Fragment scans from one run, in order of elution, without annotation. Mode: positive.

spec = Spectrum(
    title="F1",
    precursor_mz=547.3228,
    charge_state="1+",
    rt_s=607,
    moz=[123.0849, 221.1598, 229.0964, 267.1395, 273.2797, 317.1805, 374.2999, 404.7841, 417.3063, 433.3636, 443.4497, 447.3074, 449.2421, 459.3586, 471.4368, 473.4046, 485.5475, 487.3393, 488.2752, 489.3513, 501.4972, 503.4233, 511.3840, 512.4318, 528.5249, 529.4318, 530.3682, 538.8357],
    y=[509, 457, 425, 495, 457, 453, 485, 476, 2249, 436, 605, 705, 468, 1744, 808, 444, 542, 3114, 667, 1303, 452, 1111, 812, 1444, 2235, 9999, 4824, 555]
)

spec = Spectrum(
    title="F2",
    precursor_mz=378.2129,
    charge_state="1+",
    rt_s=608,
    moz=[85.0268, 97.1128, 99.0983, 101.0912, 109.0988, 111.1310, 113.1532, 115.1350, 123.1012, 125.1330, 131.0999, 139.1718, 141.1575, 145.1430, 151.1263, 168.1170, 168.9682, 191.1036, 195.1691, 231.2269, 248.2233, 257.1975, 318.0630, 320.3732, 333.1044, 342.2885, 343.2159, 361.2820],
    y=[1205, 3500, 9999, 2027, 1787, 3298, 5046, 7368, 2158, 1212, 1203, 2434, 2253, 859, 865, 818, 976, 1021, 1238, 2000, 3906, 1002, 2147, 1938, 945, 872, 2980, 8979]
)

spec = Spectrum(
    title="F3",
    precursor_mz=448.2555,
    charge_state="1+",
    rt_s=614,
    moz=[97.0304, 99.0647, 109.0893, 111.0703, 113.0302, 115.0940, 125.0527, 141.1373, 157.0167, 169.1014, 187.0216, 204.1039, 229.1760, 289.1717, 290.2567, 294.2719, 318.2014, 371.2444, 381.3584, 385.1602, 388.2548, 403.2756, 413.1750, 429.3040, 430.4456, 431.2260, 432.1755, 440.0490],
    y=[1320, 1823, 1334, 768, 1871, 1466, 827, 2240, 1620, 2341, 1258, 1196, 823, 974, 2028, 3844, 4455, 1170, 816, 757, 1399, 1545, 3424, 1101, 6262, 9999, 739, 875]
)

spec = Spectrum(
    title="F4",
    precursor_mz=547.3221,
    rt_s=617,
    moz=[133.1079, 359.2493, 361.2576, 374.1985, 375.2231, 389.4577, 401.1722, 417.2964, 427.2856, 433.2738, 447.2938, 459.2990, 471.4236, 473.2856, 485.4142, 487.2738, 488.2658, 489.1811, 501.3709, 503.3959, 511.3959, 512.2414, 515.2682, 528.6177, 529.3765, 530.2716, 531.0455, 538.6171],
    y=[596, 618, 592, 574, 525, 534, 525, 2422, 501, 586, 698, 1961, 517, 1165, 523, 3578, 816, 1977, 599, 1212, 924, 967, 489, 2575, 9999, 6592, 487, 1498]
)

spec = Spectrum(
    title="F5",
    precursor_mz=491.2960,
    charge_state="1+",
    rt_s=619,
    moz=[291.2108, 361.3503, 391.3051, 403.3004, 417.3117, 429.4078, 431.2985, 433.2903, 445.3804, 447.2911, 455.3686, 456.3621, 473.2898, 474.2637, 482.8054],
    y=[406, 833, 588, 1253, 554, 460, 2632, 1276, 586, 667, 1094, 794, 9999, 2793, 541]
)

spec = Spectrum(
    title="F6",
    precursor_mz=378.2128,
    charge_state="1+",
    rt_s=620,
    moz=[84.9287, 93.1002, 95.0882, 98.1091, 99.0415, 101.0637, 109.0458, 111.1135, 113.0988, 115.0602, 117.0511, 123.1624, 125.1643, 137.1618, 139.1576, 142.1351, 155.1902, 157.1590, 221.1155, 231.2008, 248.1475, 262.2484, 318.2567, 336.3970, 343.0949, 360.2339, 361.2269, 378.2168],
    y=[707, 487, 812, 344, 2103, 968, 695, 922, 1084, 2176, 295, 640, 395, 519, 657, 399, 452, 1190, 334, 358, 1490, 319, 494, 470, 646, 3957, 3715, 9999]
)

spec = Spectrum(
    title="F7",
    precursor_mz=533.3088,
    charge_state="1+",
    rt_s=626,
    moz=[265.1746, 329.2655, 343.1853, 347.0086, 361.2369, 391.3568, 403.3271, 415.8185, 419.3511, 431.3804, 445.4421, 459.2480, 473.1782, 473.8904, 475.0777, 487.2832, 489.3344, 497.4343, 498.2567, 515.3553, 516.2698, 524.7139, 525.3743],
    y=[637, 407, 592, 499, 508, 476, 933, 767, 497, 401, 695, 491, 1988, 920, 2121, 788, 404, 2272, 989, 9999, 2045, 1956, 569]
)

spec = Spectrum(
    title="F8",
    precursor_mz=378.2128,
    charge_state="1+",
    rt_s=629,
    moz=[85.0819, 95.1146, 99.0486, 101.1340, 109.0975, 111.1444, 113.1249, 115.1073, 123.0970, 125.1362, 137.0372, 139.0481, 141.1537, 142.1606, 155.1527, 157.0841, 169.1383, 171.1375, 179.0374, 195.0905, 215.0548, 231.0835, 248.1349, 311.2012, 318.1695, 343.2267, 360.1594, 361.1445],
    y=[1147, 1279, 6153, 2401, 1281, 2470, 3294, 6094, 2305, 1127, 1792, 1270, 3294, 1692, 1288, 6329, 1147, 1014, 1174, 1116, 1173, 2259, 3525, 1298, 1818, 1318, 9999, 9610]
)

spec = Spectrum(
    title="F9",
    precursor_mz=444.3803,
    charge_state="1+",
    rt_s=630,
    moz=[311.2946, 324.3268, 325.3297],
    y=[946, 6762, 9999]
)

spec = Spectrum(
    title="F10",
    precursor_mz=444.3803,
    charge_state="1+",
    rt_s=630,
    moz=[123.0578, 199.2424, 324.3445, 325.3183, 384.1877, 399.1971, 409.2852, 426.2780, 427.2796],
    y=[407, 437, 4161, 5866, 1036, 726, 1855, 2736, 9999]
)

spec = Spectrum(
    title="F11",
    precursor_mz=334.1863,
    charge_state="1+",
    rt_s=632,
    moz=[97.0678, 99.1109, 101.0447, 109.0925, 113.1157, 115.1254, 123.0951, 131.1749, 149.1130, 157.1878, 161.0934, 167.1926, 169.1448, 171.0988, 177.1502, 187.1458, 192.1230, 201.1683, 215.2630, 257.1723, 274.2669, 276.2377, 288.2536, 298.2123, 299.2413, 306.2659, 316.2423, 317.1851],
    y=[2325, 1531, 4793, 1555, 2019, 2533, 1114, 1266, 1513, 1648, 588, 1627, 1861, 3612, 661, 849, 437, 551, 2022, 894, 1256, 499, 586, 487, 1791, 772, 7593, 9999]
)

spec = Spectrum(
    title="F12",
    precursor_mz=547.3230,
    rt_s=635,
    moz=[255.2108, 327.2490, 361.2528, 391.3466, 401.1744, 415.2004, 417.2704, 427.3127, 447.2045, 459.3501, 471.3617, 485.4921, 487.2103, 488.2500, 489.3895, 501.3911, 502.8389, 503.4723, 511.3134, 512.3592, 528.4811, 529.4771, 530.3770, 538.2787],
    y=[484, 508, 483, 441, 674, 447, 1752, 472, 627, 1032, 443, 438, 2143, 439, 1027, 830, 517, 719, 878, 1199, 2634, 9999, 4329, 452]
)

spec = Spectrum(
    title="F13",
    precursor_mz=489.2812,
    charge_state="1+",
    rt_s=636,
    moz=[123.1042, 255.1139, 269.1768, 307.2736, 317.2273, 321.2680, 327.2662, 329.0721, 359.2691, 375.1728, 377.1846, 385.2686, 389.2358, 401.0699, 412.3727, 415.2067, 429.2992, 431.1524, 433.2854, 443.4243, 445.2564, 446.3653, 453.2218, 454.3194, 471.2451, 472.2134, 480.7299],
    y=[533, 593, 458, 578, 684, 463, 440, 553, 1350, 696, 499, 452, 438, 3317, 411, 748, 1019, 1098, 553, 985, 788, 418, 1214, 871, 9999, 2721, 5584]
)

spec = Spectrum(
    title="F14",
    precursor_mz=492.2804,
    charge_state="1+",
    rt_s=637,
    moz=[101.1218, 111.0707, 113.1004, 115.0945, 123.1192, 140.9987, 171.1386, 181.1279, 248.0928, 304.1240, 362.2302, 403.2990, 404.3231, 415.3335, 417.4834, 429.4002, 432.3250, 434.2595, 439.3224, 441.2662, 447.4376, 448.3136, 456.2727, 457.3229, 473.4837, 474.4601, 475.3605, 483.7924],
    y=[495, 1044, 759, 826, 1412, 1064, 451, 773, 573, 468, 3257, 476, 1330, 605, 480, 809, 2211, 486, 761, 752, 856, 727, 647, 1598, 2221, 9999, 4679, 1382]
)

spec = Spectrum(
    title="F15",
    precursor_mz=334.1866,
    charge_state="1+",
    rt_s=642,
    moz=[99.1273, 101.1400, 109.1223, 113.0806, 115.1308, 123.1475, 137.1790, 141.1691, 149.0278, 157.1455, 169.0483, 170.1676, 171.1207, 184.2230, 204.1750, 210.2296, 226.2324, 238.2960, 250.2677, 264.2941, 278.3127, 299.2888, 316.2390, 317.2597],
    y=[424, 1039, 737, 671, 465, 475, 452, 409, 551, 558, 723, 409, 945, 651, 430, 711, 517, 911, 550, 601, 870, 2218, 2732, 9999]
)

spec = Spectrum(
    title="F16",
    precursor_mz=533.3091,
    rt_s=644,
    moz=[109.1008, 113.0602, 177.1136, 279.2331, 288.9086, 300.9098, 304.9047, 317.9128, 322.9141, 347.9228, 415.8580, 431.8541, 473.8773, 474.8723, 492.8838, 497.4359, 515.4453],
    y=[528, 409, 435, 474, 931, 526, 886, 529, 458, 1990, 1688, 472, 598, 9999, 1549, 1449, 994]
)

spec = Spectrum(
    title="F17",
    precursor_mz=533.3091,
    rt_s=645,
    moz=[255.2090, 271.1473, 343.2188, 403.1512, 415.9677, 417.3126, 419.4880, 445.3041, 459.3894, 473.5266, 475.1022, 487.4372, 489.0560, 492.9411, 496.8114, 497.4977, 498.3304, 514.7419, 515.4594, 516.3912, 524.9083, 527.7020],
    y=[419, 474, 581, 2007, 622, 413, 706, 1153, 460, 3048, 2636, 1109, 700, 629, 403, 2604, 525, 1365, 9999, 2961, 4872, 507]
)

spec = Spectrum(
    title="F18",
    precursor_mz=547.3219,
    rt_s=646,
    moz=[335.2018, 341.2659, 343.2898, 347.3186, 361.1289, 417.3046, 443.3265, 459.2663, 471.4263, 473.3961, 485.4858, 487.3782, 488.7857, 489.4622, 501.5356, 503.3537, 511.4261, 512.2621, 528.6156, 529.5089, 530.4721],
    y=[455, 478, 430, 404, 416, 2048, 432, 982, 455, 625, 641, 1447, 887, 1092, 498, 730, 1069, 887, 2566, 9999, 2873]
)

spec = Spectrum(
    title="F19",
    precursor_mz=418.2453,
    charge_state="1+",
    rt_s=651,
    moz=[360.8397],
    y=[9999]
)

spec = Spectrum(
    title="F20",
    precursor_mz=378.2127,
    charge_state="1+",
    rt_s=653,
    moz=[85.0955, 93.1157, 97.0659, 99.0240, 101.0736, 109.1273, 111.0728, 113.0599, 115.0750, 123.0899, 125.1481, 137.1123, 141.0781, 142.1186, 157.1468, 169.1384, 171.2165, 195.1928, 231.0268, 248.1463, 262.1299, 289.2422, 302.1145, 318.2510, 332.3076, 343.1855, 360.1992, 361.1580],
    y=[1235, 1325, 3494, 8757, 3978, 1307, 3355, 3688, 5735, 4763, 1732, 1803, 4485, 1335, 2667, 1480, 1067, 1207, 1537, 5016, 1420, 1362, 1217, 3641, 1507, 3313, 9999, 8888]
)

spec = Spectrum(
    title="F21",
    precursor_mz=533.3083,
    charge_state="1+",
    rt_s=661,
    moz=[255.1344, 343.2225, 347.1353, 363.2250, 401.2979, 403.2150, 415.7466, 435.2399, 445.2469, 471.3687, 473.2088, 473.9138, 475.2219, 487.4140, 489.2986, 493.0112, 497.4437, 498.3642, 514.5035, 515.4009, 516.2921, 521.8567, 524.7805, 525.4664, 527.4492],
    y=[550, 501, 453, 438, 407, 1516, 604, 505, 1028, 530, 2177, 1059, 2214, 850, 574, 411, 2480, 1019, 955, 9999, 2782, 431, 3001, 793, 519]
)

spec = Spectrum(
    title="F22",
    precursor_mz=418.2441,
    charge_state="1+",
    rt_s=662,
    moz=[123.0964, 127.0804, 151.1178, 165.1927, 193.2055, 195.2096, 261.1382, 265.2478, 275.2265, 289.2546, 307.3208, 313.3631, 315.1042, 321.2719, 331.2796, 345.1844, 347.2789, 359.2497, 361.2395, 363.2397, 373.2255, 375.2350, 377.2662, 383.2982, 384.3229, 401.2519, 402.2417, 411.0663],
    y=[427, 744, 472, 532, 458, 771, 525, 536, 668, 674, 440, 597, 415, 453, 844, 424, 456, 2307, 1521, 2444, 932, 608, 504, 1373, 1009, 9999, 3940, 435]
)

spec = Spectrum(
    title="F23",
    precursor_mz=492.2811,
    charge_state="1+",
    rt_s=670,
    moz=[113.1162, 115.1514, 123.1086, 125.1228, 127.1588, 141.1371, 153.1641, 157.1300, 171.0613, 248.2137, 301.1811, 362.2248, 403.4015, 404.2481, 407.0226, 415.2608, 425.4319, 432.3064, 433.2545, 434.4466, 447.3564, 456.4567, 457.2860, 473.4980, 474.4330, 475.2854, 483.3328, 483.9581],
    y=[1248, 831, 1481, 713, 653, 665, 642, 1424, 702, 637, 654, 2736, 697, 1214, 789, 1285, 862, 3080, 693, 1118, 1076, 806, 2985, 2542, 9999, 8988, 952, 976]
)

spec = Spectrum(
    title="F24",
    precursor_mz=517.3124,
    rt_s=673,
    moz=[123.1105, 181.1791, 197.1122, 253.1852, 255.2093, 271.2029, 297.1334, 311.1249, 313.1317, 327.1471, 329.0512, 331.1874, 369.2409, 385.2470, 387.2733, 429.2230, 440.3243, 441.2768, 443.3175, 457.0835, 458.3195, 459.2829, 471.2746, 473.3756, 481.4184, 482.3500, 499.4073, 500.3211],
    y=[838, 1126, 974, 1316, 1819, 895, 975, 1641, 1049, 1891, 2174, 863, 984, 1593, 2096, 2168, 991, 839, 1589, 5094, 1788, 2939, 949, 1070, 1761, 1054, 9999, 4385]
)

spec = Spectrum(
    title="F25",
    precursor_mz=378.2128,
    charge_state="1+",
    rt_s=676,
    moz=[95.1286, 97.0856, 99.0833, 100.9866, 109.1067, 111.1385, 113.0700, 115.0254, 122.9874, 125.1272, 141.1754, 142.0636, 155.1352, 157.1256, 199.2000, 202.2224, 248.0851, 290.3231, 298.3169, 318.1346, 333.2332, 334.3638, 342.2642, 343.2093, 350.0162, 360.2921, 361.1504, 378.2179],
    y=[572, 1062, 1631, 879, 466, 792, 1117, 1564, 1410, 505, 842, 500, 361, 1493, 354, 372, 1090, 410, 401, 1227, 496, 400, 409, 882, 403, 3098, 3417, 9999]
)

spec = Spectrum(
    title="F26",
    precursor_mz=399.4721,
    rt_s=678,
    moz=[98.9843, 101.0961, 123.0414, 125.0006, 137.0576, 143.0107, 183.0634, 195.0992, 199.0733, 209.0788, 267.1201, 299.1623, 311.1474, 353.3192, 381.3178],
    y=[404, 795, 731, 437, 445, 1482, 602, 519, 9999, 419, 747, 3769, 427, 502, 718]
)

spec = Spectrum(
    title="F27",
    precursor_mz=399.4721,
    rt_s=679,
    moz=[199.0309, 299.1603, 311.2170, 339.2198, 358.4108, 381.1988],
    y=[1471, 9999, 973, 406, 1521, 1369]
)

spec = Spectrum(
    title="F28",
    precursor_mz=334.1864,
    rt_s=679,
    moz=[97.0595, 99.1270, 101.1000, 109.1065, 115.1218, 121.1031, 131.1212, 139.0971, 149.1694, 155.1049, 161.9123, 167.1881, 169.1526, 171.1561, 195.1449, 204.1919, 215.1873, 225.1845, 241.2110, 260.3230, 274.2948, 276.1844, 288.2690, 298.2659, 299.1660, 306.3799, 316.2428, 317.2480],
    y=[3149, 1269, 1584, 1135, 1944, 593, 774, 622, 1044, 713, 549, 1389, 2420, 3389, 689, 848, 1976, 756, 921, 747, 1332, 1190, 727, 606, 2114, 1318, 5385, 9999]
)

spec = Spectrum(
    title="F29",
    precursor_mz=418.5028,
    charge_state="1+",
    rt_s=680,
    moz=[358.4320, 359.3976, 376.3966, 377.4048, 400.4859, 401.2100],
    y=[9999, 1481, 832, 554, 446, 1775]
)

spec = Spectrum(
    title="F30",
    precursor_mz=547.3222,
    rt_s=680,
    moz=[267.1056, 269.1108, 295.2199, 313.1906, 361.1885, 375.1899, 377.3498, 386.6789, 415.0368, 416.3273, 417.2759, 419.3909, 433.3569, 445.2080, 459.3152, 471.4471, 473.2714, 485.4624, 487.3468, 488.3014, 489.4156, 501.5193, 503.3531, 511.4503, 512.3218, 528.5141, 529.4873, 530.4805],
    y=[550, 477, 688, 449, 493, 483, 460, 449, 885, 520, 3029, 475, 473, 572, 1583, 749, 832, 1065, 2806, 678, 1940, 1053, 1105, 1441, 1117, 3043, 9999, 3824]
)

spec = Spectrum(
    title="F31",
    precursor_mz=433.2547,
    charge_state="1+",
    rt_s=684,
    moz=[111.1361, 113.1171, 123.1289, 248.9738, 265.0813, 275.1217, 289.1532, 303.1972, 313.3798, 319.2032, 321.1343, 323.0026, 333.3212, 335.2316, 345.2030, 359.3013, 373.2017, 375.2261, 387.2594, 389.3622, 391.3877, 397.4185, 398.3312, 405.3044, 414.7386, 415.3914, 416.3619],
    y=[657, 612, 618, 419, 403, 927, 440, 610, 1009, 1012, 1540, 683, 498, 545, 1398, 653, 1943, 1844, 1085, 807, 790, 708, 1016, 895, 2289, 9999, 9486]
)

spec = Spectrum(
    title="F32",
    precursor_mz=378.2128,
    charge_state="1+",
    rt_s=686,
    moz=[97.0661, 99.0600, 109.0212, 111.1473, 113.1153, 115.1244, 123.1108, 137.0901, 139.0141, 141.0883, 142.1773, 155.1695, 157.0589, 169.2159, 246.2046, 248.1738, 279.2911, 290.2397, 318.0445, 319.1711, 320.1845, 332.2463, 334.3741, 342.2790, 343.1431, 359.6535, 360.2895, 361.1783],
    y=[6017, 8114, 1311, 2182, 4985, 4770, 2071, 1332, 1237, 3344, 1382, 1479, 5445, 1119, 1080, 5009, 1692, 2657, 1926, 1455, 1935, 1331, 1232, 1066, 2021, 1544, 8090, 9999]
)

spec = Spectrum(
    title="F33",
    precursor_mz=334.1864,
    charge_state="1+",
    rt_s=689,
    moz=[101.0122, 109.0786, 111.0650, 113.1430, 115.1565, 123.1461, 124.1432, 125.1134, 141.1334, 143.1891, 145.1194, 149.1740, 155.0904, 157.0998, 167.1900, 169.1555, 171.1755, 204.2173, 215.2340, 234.0741, 238.1913, 243.1468, 258.2784, 272.2464, 275.1971, 299.0829, 316.2697, 317.1895],
    y=[3560, 3006, 1817, 2598, 1985, 1342, 933, 886, 1297, 1003, 705, 1677, 2014, 2288, 1874, 3744, 3244, 1972, 808, 649, 884, 1242, 688, 707, 1149, 2319, 7968, 9999]
)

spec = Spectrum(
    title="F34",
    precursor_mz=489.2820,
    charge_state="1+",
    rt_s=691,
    moz=[123.1297, 283.3002, 313.3054, 317.0623, 335.2537, 341.3160, 345.2500, 357.1616, 359.1845, 369.4314, 377.2051, 391.2738, 401.2653, 412.2104, 413.3707, 415.2467, 417.1203, 429.2763, 431.2729, 433.2738, 443.3592, 445.2664, 453.5159, 454.2785, 470.8074, 471.4376, 472.3065, 480.8294],
    y=[496, 610, 508, 3853, 983, 520, 587, 598, 1406, 477, 4294, 547, 1354, 730, 528, 759, 495, 2322, 1574, 523, 670, 1216, 820, 794, 1432, 9999, 4211, 4562]
)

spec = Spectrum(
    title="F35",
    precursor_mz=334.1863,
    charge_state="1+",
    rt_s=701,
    moz=[95.0343, 99.0937, 101.1201, 113.0989, 115.1317, 123.1212, 131.1213, 139.1197, 141.1873, 149.1724, 153.0876, 157.1604, 167.1948, 169.1650, 171.1571, 183.1157, 204.1653, 215.1841, 227.1656, 243.0565, 257.1774, 271.2061, 278.3190, 298.1998, 299.1984, 316.2458, 317.1894, 326.1385],
    y=[1603, 1743, 3423, 1607, 2368, 1502, 1016, 879, 733, 2655, 595, 2410, 1705, 2382, 4426, 782, 936, 2337, 523, 773, 867, 1544, 554, 1688, 2145, 6936, 9999, 568]
)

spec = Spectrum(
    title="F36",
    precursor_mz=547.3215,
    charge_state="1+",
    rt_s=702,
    moz=[123.1416, 359.1720, 415.2783, 417.2699, 459.2012, 470.3613, 473.4126, 485.3533, 487.2613, 488.3254, 489.1989, 501.3671, 503.3893, 511.2846, 512.3653, 529.2413, 530.2549],
    y=[402, 448, 474, 1990, 1223, 446, 406, 772, 2095, 466, 1157, 473, 495, 768, 881, 9999, 3723]
)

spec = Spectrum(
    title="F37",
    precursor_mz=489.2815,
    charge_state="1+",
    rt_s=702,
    moz=[97.0641, 104.9927, 106.0017, 107.0867, 121.1017, 123.0427, 123.1170, 133.0852, 175.1546, 204.9810, 222.9913, 237.1067, 253.0897, 261.1014, 265.0025, 280.7007, 291.1265, 317.1065, 335.1168, 353.1234, 377.1228, 398.6697, 400.9864, 418.9948, 471.4186],
    y=[464, 473, 414, 441, 479, 698, 541, 770, 478, 4995, 3188, 446, 576, 434, 717, 550, 848, 9911, 9999, 553, 542, 405, 1758, 847, 893]
)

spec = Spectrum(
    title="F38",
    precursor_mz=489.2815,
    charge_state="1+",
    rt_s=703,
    moz=[123.1441, 241.2889, 255.2267, 265.0678, 283.1801, 317.1530, 319.2005, 335.0643, 359.2398, 363.3025, 376.4579, 377.1954, 387.4273, 389.3605, 401.1768, 411.9213, 413.3171, 415.2410, 429.2734, 431.2882, 433.4104, 443.3258, 445.1548, 453.4769, 454.3951, 471.3407, 472.2866, 480.8614],
    y=[510, 607, 673, 663, 674, 6526, 456, 1468, 1164, 482, 567, 9390, 469, 771, 3997, 610, 447, 619, 3237, 1812, 675, 1016, 939, 1378, 752, 9999, 5142, 6479]
)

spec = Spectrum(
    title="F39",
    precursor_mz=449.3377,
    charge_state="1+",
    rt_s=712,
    moz=[169.1035, 237.2484, 239.0646, 249.2357, 263.0472, 265.1763, 277.1932, 291.2119, 303.2888, 319.1926, 335.2627, 345.3802, 349.2360, 361.3420, 375.3837, 387.4347, 389.1367, 391.2170, 392.3596, 393.2710, 403.3022, 405.2768, 413.3283, 431.3310, 432.2996],
    y=[442, 496, 671, 497, 408, 468, 768, 804, 404, 1657, 1412, 529, 947, 1166, 597, 505, 3093, 1431, 515, 656, 792, 651, 1393, 9999, 2315]
)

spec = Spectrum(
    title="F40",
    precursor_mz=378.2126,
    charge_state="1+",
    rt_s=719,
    moz=[99.1294, 109.0999, 113.1145, 115.1240, 123.1493, 141.0599, 142.1308, 157.1312, 165.0851, 171.1604, 181.0695, 195.2161, 231.2299, 240.9484, 248.1180, 262.1348, 287.1939, 290.3292, 315.2027, 318.1390, 320.2034, 327.3716, 343.2933, 359.2853, 360.2879, 361.2313, 363.3546, 378.2077],
    y=[2573, 413, 1930, 2231, 1514, 1185, 765, 1607, 314, 538, 321, 441, 467, 335, 1111, 292, 321, 511, 717, 1224, 619, 304, 930, 359, 4093, 3194, 464, 9999]
)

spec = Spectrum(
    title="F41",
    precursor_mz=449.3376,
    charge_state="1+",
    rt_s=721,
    moz=[123.0639, 141.1131, 251.1256, 277.1978, 291.1277, 295.2540, 309.2525, 318.2266, 319.1957, 335.2476, 349.3217, 361.3353, 375.2696, 389.2283, 391.3159, 403.3577, 405.2947, 413.3780, 414.2920, 431.3402, 432.2243, 449.3333],
    y=[348, 234, 242, 319, 317, 227, 241, 286, 574, 515, 545, 334, 246, 856, 819, 561, 471, 619, 346, 5580, 1317, 9999]
)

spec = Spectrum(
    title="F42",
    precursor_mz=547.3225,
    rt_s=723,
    moz=[282.9771, 339.3847, 341.1106, 345.2557, 373.3553, 377.2773, 417.1782, 433.2558, 435.2543, 443.3289, 459.3730, 471.4234, 483.4493, 487.4143, 489.2631, 501.4572, 503.4288, 511.4429, 512.3223, 528.6512, 529.4425, 530.3844, 538.8027],
    y=[419, 490, 565, 502, 451, 451, 2026, 527, 524, 525, 833, 471, 430, 2406, 1517, 774, 670, 1013, 1115, 1827, 9999, 4615, 756]
)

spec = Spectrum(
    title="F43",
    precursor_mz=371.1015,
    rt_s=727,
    moz=[129.0154, 147.0060, 241.1218, 259.1584, 353.2488, 355.0453],
    y=[1501, 1058, 1323, 4489, 753, 9999]
)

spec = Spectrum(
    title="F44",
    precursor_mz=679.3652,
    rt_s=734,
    moz=[262.2697, 365.2334, 379.2577, 405.1424, 421.1444, 435.3206, 463.3567, 475.2446, 500.5900, 502.6092, 507.3259, 518.4676, 549.2228, 550.3790, 565.2823, 579.2056, 591.2634, 619.3430, 620.4137, 621.3234, 622.4232, 635.4002, 645.4108, 660.7186, 661.4775, 662.4495, 663.3218, 670.7404],
    y=[1278, 532, 567, 525, 517, 887, 516, 624, 1619, 639, 516, 709, 2345, 761, 1146, 837, 920, 2167, 1128, 9999, 622, 595, 529, 550, 4032, 4826, 1646, 538]
)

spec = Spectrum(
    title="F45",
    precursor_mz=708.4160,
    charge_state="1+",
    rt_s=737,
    moz=[219.2673, 363.3178, 431.4136, 435.1071, 464.5013, 507.5181, 517.2520, 519.4310, 533.3590, 578.5901, 584.9100, 593.4621, 598.9035, 618.7556, 620.2162, 621.3997, 632.6559, 648.4794, 650.4249, 655.4903, 662.4888, 663.5748, 673.5184, 680.4133, 689.5739, 690.8936, 691.5550, 699.6501],
    y=[643, 891, 656, 786, 865, 671, 691, 636, 580, 868, 729, 657, 600, 606, 668, 9999, 838, 662, 2119, 682, 2003, 540, 1357, 610, 1909, 1985, 2428, 548]
)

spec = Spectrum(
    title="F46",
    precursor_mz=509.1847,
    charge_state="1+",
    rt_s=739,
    moz=[223.0810, 279.1152, 397.0729, 453.1148, 509.1876],
    y=[1103, 864, 435, 9999, 6493]
)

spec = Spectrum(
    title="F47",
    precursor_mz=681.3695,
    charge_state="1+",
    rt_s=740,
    moz=[262.2910, 263.3135, 333.1457, 381.3766, 419.3436, 423.2386, 431.2977, 435.2834, 437.2387, 453.3503, 465.3563, 501.5411, 518.4957, 551.3558, 567.3502, 579.2955, 621.2756, 622.3773, 623.4885, 625.4421, 639.4177, 645.1818, 663.4764, 664.3991, 672.5165, 673.1575],
    y=[875, 457, 430, 541, 419, 417, 457, 599, 584, 405, 580, 826, 759, 1683, 527, 556, 5532, 9999, 1598, 480, 1149, 475, 1816, 1001, 1103, 869]
)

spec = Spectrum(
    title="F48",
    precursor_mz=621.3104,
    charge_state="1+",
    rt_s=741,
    moz=[241.2100, 271.1817, 279.0586, 335.1592, 509.1553, 565.2060, 621.3054],
    y=[812, 1161, 426, 1645, 2890, 9999, 5000]
)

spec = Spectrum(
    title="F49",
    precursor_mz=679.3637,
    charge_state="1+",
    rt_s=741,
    moz=[191.0025, 219.1117, 295.0935, 309.2878, 317.2864, 319.2792, 355.1466, 376.3852, 379.2428, 423.2895, 435.1943, 451.7180, 461.4505, 475.4083, 477.2945, 479.1384, 505.1951, 523.2114, 535.1421, 549.2931, 591.4142, 595.0001, 617.2217, 619.6540, 621.6429, 623.6230, 661.5310, 662.7869],
    y=[2817, 1642, 2671, 1185, 2278, 3691, 3607, 1516, 3571, 2817, 1530, 1781, 4741, 2574, 2140, 2147, 1830, 2183, 4374, 3385, 1718, 3913, 1825, 3871, 3472, 2329, 9999, 5873]
)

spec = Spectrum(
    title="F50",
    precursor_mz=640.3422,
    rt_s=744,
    moz=[283.2819, 433.3291, 434.2661, 510.3271, 580.3801, 582.4423, 583.3030, 584.3541, 605.4002, 622.5235, 623.5506],
    y=[716, 612, 506, 545, 532, 455, 451, 1294, 588, 2296, 9999]
)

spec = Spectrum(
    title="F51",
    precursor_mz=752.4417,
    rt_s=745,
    moz=[295.1135, 365.2114, 389.3016, 405.3871, 450.2607, 451.2270, 492.0138, 508.5582, 542.4639, 561.4606, 578.3503, 580.4063, 594.3568, 621.4513, 622.3671, 652.5299, 664.4497, 678.3918, 690.5437, 692.4382, 694.2676, 708.7003, 717.0073, 717.6097, 733.7927, 734.5739, 735.4958, 743.4094],
    y=[1554, 1467, 1442, 1550, 1411, 1652, 1651, 1837, 1571, 1448, 2074, 1380, 1347, 4172, 3163, 2041, 3323, 2653, 2823, 8205, 2106, 2716, 2282, 1579, 2386, 9999, 8403, 2233]
)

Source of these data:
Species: Homo sapiens
Instrument: LTQ Velos ETD
Sample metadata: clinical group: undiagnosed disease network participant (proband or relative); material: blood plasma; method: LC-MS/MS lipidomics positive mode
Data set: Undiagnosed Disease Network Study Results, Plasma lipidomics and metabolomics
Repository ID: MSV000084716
